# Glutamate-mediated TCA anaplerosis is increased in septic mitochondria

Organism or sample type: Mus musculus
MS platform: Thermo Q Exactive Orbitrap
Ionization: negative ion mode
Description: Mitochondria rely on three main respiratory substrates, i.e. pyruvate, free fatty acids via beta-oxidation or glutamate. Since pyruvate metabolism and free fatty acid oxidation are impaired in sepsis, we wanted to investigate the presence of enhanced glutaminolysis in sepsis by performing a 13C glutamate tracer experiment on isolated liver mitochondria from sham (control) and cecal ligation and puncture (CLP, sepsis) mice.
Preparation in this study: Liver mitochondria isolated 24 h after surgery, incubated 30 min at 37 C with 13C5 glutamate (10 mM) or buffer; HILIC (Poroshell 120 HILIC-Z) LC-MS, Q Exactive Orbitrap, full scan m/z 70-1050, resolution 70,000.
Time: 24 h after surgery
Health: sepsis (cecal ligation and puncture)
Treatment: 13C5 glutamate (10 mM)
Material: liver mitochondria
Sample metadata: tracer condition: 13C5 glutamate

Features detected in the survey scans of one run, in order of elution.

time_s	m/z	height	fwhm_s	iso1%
1751	355.309	2.4e5	7	-
1753	387.253	3.7e5	31	-
1753	522.454	2.4e5	6	41
1753	423.324	7.0e5	7	26
1753	326.235	5.9e5	8	15
1753	354.175	5.5e5	6	-
1753	306.208	2.0e5	5	-
1754	365.282	2.9e5	14	25
1755	241.182	8.0e5	6	17
1755	307.256	2.6e5	24	-
1755	233.155	3.8e6	2	-
1755	257.240	1.6e6	10	-
1755	266.213	5.0e5	8	21
1755	251.166	3.8e5	6	20
1756	354.266	4.4e5	6	20
1756	356.191	4.7e5	5	18
1757	371.329	1.7e6	6	23
1757	129.092	2.4e5	8	-
1758	255.228	5.3e5	6	-
1759	369.277	6.4e5	7	23
1759	337.287	3.7e5	9	23
1760	288.219	7.2e5	6	20
1760	243.191	5.5e5	5	-
1760	255.242	4.8e5	5	-
1760	228.161	3.3e5	11	-
1761	417.335	3.1e5	16	32
1762	335.224	2.3e5	7	-
1762	580.364	2.3e6	184	-
1762	96.960	2.0e6	3	-
1762	79.957	4.1e5	5	-
1762	661.276	2.3e5	4	-
1763	347.152	1.6e6	5	15
1763	266.149	1.1e6	6	-
1763	399.324	4.8e5	17	23
1763	281.213	2.6e5	5	-
1764	581.367	7.2e5	181	-
1764	375.266	3.4e5	6	-
1764	255.228	3.3e5	8	-
1764	293.213	2.8e5	14	-
1764	210.151	2.9e6	29	-
